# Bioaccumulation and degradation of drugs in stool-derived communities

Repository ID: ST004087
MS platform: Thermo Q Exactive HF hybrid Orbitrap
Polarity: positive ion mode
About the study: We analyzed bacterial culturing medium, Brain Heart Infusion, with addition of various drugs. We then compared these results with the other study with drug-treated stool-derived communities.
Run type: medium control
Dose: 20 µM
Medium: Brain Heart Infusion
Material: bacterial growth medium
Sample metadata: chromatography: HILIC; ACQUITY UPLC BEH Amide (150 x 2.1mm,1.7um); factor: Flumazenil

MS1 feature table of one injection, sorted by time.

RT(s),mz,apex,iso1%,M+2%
57,337.0959,4.6e5,-,-
57,516.1639,4.4e5,-,-
58,243.1484,3.4e6,-,-
58,197.1285,2.7e6,13,-
58,182.0812,2.1e6,11,-
58,285.0168,9.0e5,-,-
58,342.0748,7.3e5,-,-
58,485.2765,6.1e5,-,-
58,200.1394,6.0e5,-,-
58,258.0740,5.7e5,-,-
58,164.0706,5.1e5,-,-
58,154.1590,4.9e5,-,-
58,493.1484,4.6e5,-,-
58,251.1853,4.6e5,-,-
58,196.0969,4.1e5,-,-
58,334.1873,3.5e5,-,-
58,116.0708,2.4e6,-,-
58,315.0637,9.8e5,-,-
58,483.2427,4.5e5,-,-
58,515.1801,7.9e5,20,-
59,162.0761,5.0e5,-,-
59,243.1034,4.9e5,-,-
59,551.1564,3.1e5,-,-
59,294.1183,3.6e6,12,-
59,280.1059,1.5e6,-,-
59,151.0424,8.5e5,-,-
60,205.0642,1.1e6,-,-
60,505.2747,1.0e6,39,-
60,79.0348,8.8e5,-,-
60,269.1496,7.8e5,-,-
60,483.2930,6.9e5,-,-
60,233.0590,6.1e5,-,-
60,133.0318,5.9e5,-,-
60,249.1235,1.0e6,-,-
60,414.0959,9.4e5,-,-
60,60.5368,7.9e5,-,-
60,287.2078,6.2e5,-,-
60,455.1223,5.3e5,-,-
60,265.0006,4.8e5,-,-
60,470.1699,4.4e5,-,-
60,273.0169,3.7e5,-,-
60,313.1759,3.4e5,-,-
61,213.9797,2.6e6,-,-
61,257.1496,2.3e6,18,-
61,85.0400,1.2e6,-,-
61,224.1182,9.7e5,-,-
61,228.1234,6.7e5,-,-
61,60.5378,6.0e5,-,-
61,107.0606,5.6e5,-,-
61,136.0216,4.7e5,-,-
61,345.0383,4.5e5,-,-
61,573.1880,4.3e5,-,-
61,250.9672,4.0e5,-,-
61,449.2165,3.8e5,-,-
61,373.2445,3.5e5,-,-
61,369.1652,3.5e5,-,-
61,255.0063,4.1e6,8,12
61,356.2180,3.9e6,19,-
61,204.1231,3.6e6,11,-
61,169.0794,2.5e6,-,-
61,357.0379,1.7e6,23,-
61,300.1918,1.4e6,22,-
61,154.9902,1.3e6,-,-
61,398.0645,1.3e6,-,-
61,200.0918,1.3e6,-,-
61,291.9936,7.7e5,-,-
61,144.0655,6.9e5,-,-
61,413.1119,5.9e5,-,-
61,371.0537,5.8e5,-,-
61,173.0921,5.3e5,-,-
61,100.0397,4.8e5,-,-
61,164.0740,4.5e5,-,-
61,456.3182,3.6e5,-,-
61,253.0109,3.2e5,-,-
61,218.1023,3.1e5,-,-
61,86.0968,3.8e6,8,-
61,129.1023,2.4e6,-,-
61,265.1909,8.9e5,30,-
61,378.2009,6.4e5,-,-
61,386.0644,6.2e5,-,-
62,259.1076,1.2e6,19,-
62,259.0022,3.5e5,-,-
62,309.1440,3.1e5,-,-
62,352.1843,1.6e6,16,-
62,298.1162,1.0e6,-,-
63,190.1073,2.5e6,9,-
63,231.9903,6.6e5,-,-
63,158.1176,6.5e5,-,-
63,268.1179,6.5e5,-,-
63,223.1077,5.4e5,-,-
63,451.2552,3.8e5,-,-
63,144.1383,3.8e5,-,-
63,372.0644,3.5e5,-,-
63,126.0914,3.5e5,-,-
63,146.1175,2.1e6,-,-
63,139.0502,1.5e6,-,-
63,184.0969,1.3e6,-,-
63,289.1756,9.3e5,-,-
63,212.1280,8.8e5,-,-
63,144.1019,6.2e5,-,-
63,165.1023,5.4e5,-,-
63,277.1182,1.7e6,23,-
63,449.2370,1.6e6,22,-
63,345.1657,1.1e6,-,-
63,188.0917,6.8e5,-,-
63,299.1601,4.7e5,-,-
63,465.1066,4.1e5,-,-
63,277.0853,3.6e5,-,-
64,228.0867,7.9e5,-,-
64,494.1335,4.8e5,-,-
64,243.1128,4.7e5,-,-
64,183.0765,4.1e5,-,-
64,127.0867,3.6e5,-,-
64,142.0863,3.6e5,-,-
64,197.0922,3.2e6,12,-
64,245.1496,2.4e6,-,-
64,140.0706,2.1e6,-,-
64,440.2142,1.5e6,21,-
64,236.1005,9.7e5,-,-
64,128.1071,9.5e5,-,-
64,205.0972,4.1e5,-,-
64,164.1264,3.4e5,-,-
64,239.1007,3.1e5,-,-
65,80.0250,2.5e6,-,-
65,79.0239,2.0e6,-,-
65,229.0641,8.1e5,-,-
65,217.1182,7.5e5,-,-
65,390.2023,4.3e5,-,-
65,217.1336,3.9e5,-,-
65,228.0997,3.1e5,-,-
65,365.0755,3.1e5,-,-
65,453.1980,3.4e6,25,-
65,331.2060,2.3e6,-,-
65,507.1175,1.3e6,23,-
65,198.0758,4.8e5,-,-
65,268.0727,4.4e5,-,-
65,359.0360,3.7e5,-,-
65,368.1584,3.6e5,-,-
65,322.0484,3.0e6,15,-
65,249.0845,1.5e6,-,-
65,363.0749,7.0e5,-,-
65,283.1290,5.9e5,-,-
65,362.1923,3.2e5,-,-
66,186.1237,2.3e6,-,-
66,541.1050,7.1e5,-,-
66,174.0760,5.0e5,-,-
66,648.3276,4.9e5,36,-
66,472.1862,4.6e5,-,-
66,374.2285,4.3e5,-,-
66,487.1855,4.0e5,-,-
66,323.1599,3.1e5,-,-
66,261.0903,3.3e6,11,-
66,229.1332,3.3e6,-,-
66,158.1288,7.1e5,-,-
66,258.1336,7.1e5,-,-
66,218.1540,4.9e5,-,-
67,198.1237,4.1e6,9,-
67,163.1230,3.4e6,-,-
67,438.1983,3.2e6,22,-
67,166.0975,2.9e6,-,-
67,473.2604,7.7e5,-,-
67,274.1761,7.5e5,-,-
67,526.1055,7.5e5,-,-
67,105.0661,7.4e5,-,-
67,356.0361,5.9e5,-,-
67,240.1343,5.5e5,-,-
67,241.1182,4.2e5,-,-
67,185.0709,3.9e5,-,-
67,299.1753,3.4e5,-,-
67,338.2073,3.4e5,-,-
67,234.0849,4.5e6,9,-
67,460.1804,9.2e5,-,-
67,492.1177,7.8e5,-,-
67,248.1132,7.5e5,-,-
67,232.0828,7.4e5,-,-
67,243.1484,7.4e5,-,-
67,214.1075,6.5e5,-,-
67,209.1284,4.5e5,-,-
67,279.0831,4.5e5,-,-
67,250.0587,4.5e5,-,-
67,509.1328,3.8e5,-,-
67,574.2897,3.5e5,-,-
67,447.1980,3.2e5,-,-
67,455.2138,3.1e5,-,-
68,229.1183,4.6e6,10,-
68,79.0351,5.1e5,-,-
68,102.1280,3.9e6,-,-
68,324.0640,1.0e6,-,-
68,281.1072,4.1e5,-,-
69,74.0969,3.3e6,-,-
69,247.1111,3.1e6,-,-
69,153.0659,2.5e6,8,-
69,176.0917,1.5e6,-,-
69,253.1182,1.3e6,-,-
69,152.0706,1.3e6,-,-
69,116.1072,8.0e5,-,-
69,84.0447,7.4e5,-,-
69,198.0873,5.8e5,-,-
69,136.0427,5.8e5,-,-
69,167.1009,3.6e5,-,-
69,158.0812,4.5e6,10,-
69,196.0798,2.4e6,-,-
69,111.0918,1.9e6,-,-
69,181.0795,7.9e5,-,-
69,190.0974,5.0e5,-,-
69,264.0744,3.9e5,-,-
69,248.1007,1.7e6,-,-
69,193.0584,1.0e6,-,-
69,423.1987,8.4e5,27,-
69,404.1538,4.6e5,-,-
69,289.1546,4.5e5,-,-
69,72.0449,3.8e5,-,-
69,384.0487,3.2e5,-,-
70,100.0760,2.5e6,-,-
70,100.0396,1.5e6,-,-
70,213.1001,8.7e5,-,-
70,553.2979,3.4e5,-,-
70,355.1862,3.3e5,-,-
70,216.1215,3.2e5,-,-
70,129.0659,1.3e6,-,-
70,213.0871,8.0e5,-,-
70,312.0278,7.6e5,-,-
70,477.1179,6.2e5,-,-
71,268.0809,3.9e5,-,-
71,283.0514,7.3e5,-,-
71,260.1057,1.6e6,-,-
71,233.1131,1.0e6,-,-
71,307.0487,7.4e5,-,-
71,251.1755,6.5e5,-,-
71,303.1483,3.6e5,-,-
71,227.0851,3.3e5,-,-
71,91.0546,3.3e5,-,-
72,215.1178,1.9e6,-,-
72,290.1532,1.8e6,14,-
72,250.1162,6.8e5,-,-
72,487.2303,6.4e5,-,-
72,117.0660,4.2e5,-,-
72,509.2121,3.8e5,-,-
72,74.0969,3.6e6,-,-
72,267.0774,3.0e6,-,-
72,207.1241,6.5e5,-,-
72,61.2732,6.4e5,-,-
72,371.2289,4.5e5,-,-
72,61.2742,4.5e5,-,-
72,281.1859,3.7e5,-,-
72,489.1835,3.2e5,-,-
72,207.1492,3.1e5,-,-
73,293.1132,3.0e6,-,-
73,182.0925,4.1e5,-,-
73,323.1116,3.6e5,-,-
73,95.0607,3.2e5,-,-
74,263.1238,1.8e6,-,-
74,156.1132,1.2e6,-,-
74,139.1230,1.0e6,-,-
74,311.0737,7.4e5,-,-
74,278.1863,4.4e5,-,-
74,163.0754,3.7e5,-,-
74,145.0608,3.4e5,-,-
74,314.1709,3.2e5,-,-
74,301.1296,4.6e6,16,-
74,298.1163,3.6e6,15,-
74,211.1077,2.0e6,-,-
74,214.1337,8.3e5,-,-
74,222.0873,7.9e5,-,-
74,314.0901,6.2e5,-,-
74,321.1922,5.3e5,-,-
74,69.0328,4.8e5,-,-
74,376.0591,4.6e5,-,-
74,333.2021,4.3e5,-,-
75,86.0604,2.8e6,-,-
75,573.2434,4.1e5,-,-
75,177.1386,6.3e5,-,-
75,231.0799,5.9e5,-,-
75,206.0561,5.6e5,-,-
75,235.1077,3.8e5,-,-
76,446.1957,1.4e6,28,-
76,239.1390,8.7e5,-,-
76,295.1110,6.2e5,-,-
76,156.0655,4.1e5,-,-
76,69.0340,3.6e5,-,-
76,284.1030,3.1e5,-,-
76,150.0584,3.1e5,-,-
76,120.0809,2.1e6,9,-
76,231.1339,1.7e6,12,-
76,127.0391,1.6e6,-,-
76,210.1237,3.6e5,-,-
76,565.5664,3.5e5,-,-
76,81.0174,3.5e6,-,-
77,166.0863,2.7e6,9,-
77,260.1122,5.0e5,-,-
77,422.2033,3.5e5,-,-
77,169.0583,1.8e6,-,-
77,259.1289,6.3e5,-,-
77,293.1473,3.6e5,-,-
78,230.1023,1.8e6,-,-
78,188.0917,3.1e5,-,-
78,90.0553,7.9e5,-,-
78,140.0529,4.2e5,-,-
78,227.0113,3.7e5,-,-
78,344.0539,3.2e5,-,-
78,363.2028,3.1e5,-,-
79,241.1546,2.5e6,13,-
79,181.1335,1.8e6,-,-
79,223.1441,1.8e6,-,-
79,316.1867,1.5e6,17,-
79,195.1129,1.2e6,-,-
79,275.1601,6.1e5,-,-
79,364.1849,5.3e5,-,-
79,263.1058,4.5e5,-,-
79,102.0553,3.5e5,-,-
79,616.3338,3.4e5,-,-
79,144.0655,4.8e5,-,-
80,132.0656,1.0e6,-,-
80,224.0918,8.1e5,-,-
80,338.1689,5.0e5,-,-
80,270.0949,3.2e5,-,-
80,159.0765,3.1e5,-,-
80,184.1160,6.7e5,-,-
81,167.1179,4.6e6,11,-
81,159.0917,5.2e5,-,-
82,109.0763,2.8e6,-,-
82,180.0880,5.4e5,-,-
83,252.1092,4.5e6,10,-
83,201.1023,1.8e6,-,-
83,197.0922,1.1e6,-,-
83,257.1133,6.9e5,-,-
83,160.0970,4.6e5,-,-
83,143.0816,3.4e5,-,-
83,136.0618,9.9e5,-,-
83,397.2447,9.1e5,23,-
83,125.1075,8.3e5,-,-
83,249.0844,7.1e5,-,-
83,115.0868,6.7e5,-,-
83,172.0968,6.6e5,-,-
83,253.1911,4.6e5,-,-
83,223.1077,4.5e5,-,-
83,286.1761,4.2e5,-,-
83,168.0478,4.2e5,-,-
83,118.0865,3.7e6,6,-
83,161.0921,3.0e6,6,-
83,201.1234,1.8e6,9,-
83,190.1074,1.7e6,10,-
83,251.1027,7.9e5,-,-
83,169.1336,6.7e5,-,-
83,507.1175,5.5e5,22,-
83,146.0812,4.5e5,-,-
83,212.1137,3.1e5,-,-
84,322.0485,1.3e6,16,-
84,184.0969,6.4e5,-,-
84,273.1598,4.8e5,-,-
84,338.3417,4.3e5,-,-
84,453.2709,3.8e5,-,-
84,268.1449,3.4e5,-,-
85,492.1179,8.2e5,31,-
85,316.1293,1.6e6,18,-
85,212.0935,6.3e5,-,-
85,250.0589,6.2e5,-,-
85,214.1075,6.0e5,-,-
85,263.1503,5.4e5,-,-
85,537.5356,4.4e5,-,-
85,79.0086,4.1e5,-,-
85,414.2432,4.0e5,-,-
85,212.0454,3.1e5,-,-
85,142.0975,8.0e5,-,-
85,445.1809,3.1e5,-,-
86,254.1025,4.0e5,-,-
86,435.2215,1.5e6,-,-
86,360.2129,6.0e5,-,-
86,390.2024,4.9e5,-,-
86,233.0955,3.2e5,-,-
87,74.0969,3.2e6,-,-
87,246.1125,1.4e6,16,-
87,193.1336,8.6e5,-,-
87,222.0873,5.0e5,-,-
87,213.1002,7.3e5,22,-
87,299.0327,3.7e5,-,-
87,125.0711,4.5e6,-,-
88,128.0820,2.9e6,5,-
88,413.2396,2.0e6,-,-
88,312.0278,7.6e5,-,-
88,430.2668,7.1e5,25,-
88,128.0455,4.0e5,-,-
88,232.1189,3.9e5,-,-
88,436.2248,3.4e5,-,-
88,127.0616,8.3e5,-,-
88,395.1595,6.7e5,-,-
89,215.1025,1.7e6,12,-
89,248.1025,1.1e6,16,-
89,110.0351,9.6e5,-,-
89,186.0760,5.9e5,-,-
89,240.0843,5.2e5,-,-
89,79.0093,3.5e5,-,-
89,218.1024,4.1e6,12,-
89,184.0603,4.0e5,-,-
90,222.0198,6.6e5,-,-
90,200.0918,1.4e6,-,-
90,225.1598,1.2e6,-,-
90,307.1500,6.6e5,-,-
90,469.2298,3.8e5,-,-
91,312.1343,2.1e6,-,-
